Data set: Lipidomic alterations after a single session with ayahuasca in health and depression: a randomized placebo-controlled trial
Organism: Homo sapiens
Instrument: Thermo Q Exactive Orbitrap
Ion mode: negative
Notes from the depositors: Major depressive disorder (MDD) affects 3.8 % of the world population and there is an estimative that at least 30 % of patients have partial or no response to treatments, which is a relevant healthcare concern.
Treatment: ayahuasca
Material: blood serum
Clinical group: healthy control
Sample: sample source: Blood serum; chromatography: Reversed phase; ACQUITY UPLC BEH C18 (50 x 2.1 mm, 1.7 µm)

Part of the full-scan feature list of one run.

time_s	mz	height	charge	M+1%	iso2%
62	291.0077	1.9e5	-	-	-
62	459.1430	1.5e5	-	-	-
62	556.8569	1.4e5	-	-	-
62	352.9490	1.4e5	-	-	-
62	280.2363	1.4e5	-	-	-
62	343.1399	1.3e5	-	-	-
62	467.3123	1.3e5	-	-	-
62	443.2605	1.3e5	-	-	-
62	257.1033	9.4e4	-	-	-
62	417.1377	9.2e4	-	-	-
63	333.1111	5.7e5	1	22	29
63	274.9718	4.3e5	-	-	-
63	441.2631	3.1e5	-	-	-
63	469.2841	3.0e5	-	-	-
63	487.3062	2.8e5	-	-	-
63	158.9754	2.4e5	-	-	-
63	511.3500	1.2e5	-	-	-
63	319.0340	1.0e5	-	-	-
63	118.0412	9.0e4	-	-	-
63	284.9906	8.9e4	-	-	-
64	135.0452	4.5e5	-	-	-
64	514.3243	3.2e5	-	-	-
64	275.0263	1.8e5	-	-	-
64	360.1298	1.5e5	-	-	-
64	181.0095	1.2e5	-	-	-
64	397.1788	1.1e5	-	-	-
64	314.8734	1.0e5	-	-	-
64	389.1819	1.0e5	-	-	-
64	279.9181	9.7e4	-	-	-
64	534.8203	9.4e4	-	-	-
64	313.1293	8.9e4	-	-	-
65	463.1977	3.8e5	-	-	-
65	146.0248	3.6e5	-	-	-
65	144.0454	3.6e5	-	-	-
65	393.1717	1.7e5	-	-	-
65	183.1390	1.6e5	-	-	-
65	417.1920	1.3e5	-	-	-
65	289.9086	1.0e5	-	-	-
65	347.1712	9.4e4	-	-	-
66	112.0517	4.9e5	-	-	-
66	421.2237	3.5e5	-	-	-
66	285.0858	3.2e5	1	19	-
66	424.1977	2.7e5	-	-	-
66	315.1965	1.1e5	-	-	-
66	375.1662	1.1e5	-	-	-
66	176.9495	8.9e4	-	-	-
66	141.0119	4.0e5	-	-	-
66	165.0409	3.8e5	-	-	-
66	237.9496	1.4e5	-	-	-
66	353.2003	1.3e5	-	-	-
66	543.2846	9.0e4	-	-	-
67	223.0282	1.5e5	-	-	-
67	527.2054	1.4e5	-	-	-
67	396.1462	1.3e5	-	-	-
67	149.0094	1.2e5	-	-	-
67	117.0751	1.1e5	-	-	-
67	442.2654	9.6e4	-	-	-
68	246.0747	5.2e5	-	-	-
68	330.9559	1.5e5	-	-	-
68	875.3844	1.5e5	-	-	-
68	234.9759	1.2e5	-	-	-
68	225.0622	1.2e5	-	-	-
68	222.0304	1.1e5	-	-	-
68	733.3604	8.6e4	-	-	-
68	198.0748	5.7e5	-	-	-
68	491.2289	4.4e5	1	28	-
68	278.0007	3.0e5	-	-	-
68	147.0451	1.8e5	-	-	-
68	158.0611	1.6e5	-	-	-
68	313.1198	1.2e5	-	-	-
68	500.9159	1.1e5	-	-	-
68	226.0753	1.0e5	-	-	-
68	779.3650	8.7e4	-	-	-
69	155.9470	5.7e5	-	-	-
69	212.0654	1.8e5	-	-	-
69	271.2281	1.7e5	-	-	-
69	294.0937	1.3e5	-	-	-
69	304.0526	1.1e5	-	-	-
70	156.9441	4.0e5	-	-	-
70	519.2236	3.9e5	1	36	-
70	170.0435	3.0e5	-	-	-
70	456.1436	2.1e5	-	-	-
70	249.0492	1.4e5	-	-	-
70	188.0461	1.1e5	-	-	-
70	146.9719	1.0e5	-	-	-
70	218.9634	9.5e4	-	-	-
70	207.0122	8.8e4	-	-	-
71	227.0649	5.0e5	-	-	-
71	141.0115	3.5e5	-	-	-
71	307.9932	2.2e5	-	-	-
71	429.1241	1.8e5	-	-	-
71	309.0681	9.5e4	-	-	-
71	196.0591	2.5e5	-	-	-
71	127.0514	1.7e5	-	-	-
71	140.9734	1.6e5	-	-	-
71	125.9001	1.4e5	-	-	-
71	293.2125	9.5e4	-	-	-
72	230.0394	5.1e5	-	-	-
72	835.3921	4.4e5	1	49	-
72	189.0130	3.3e5	-	-	-
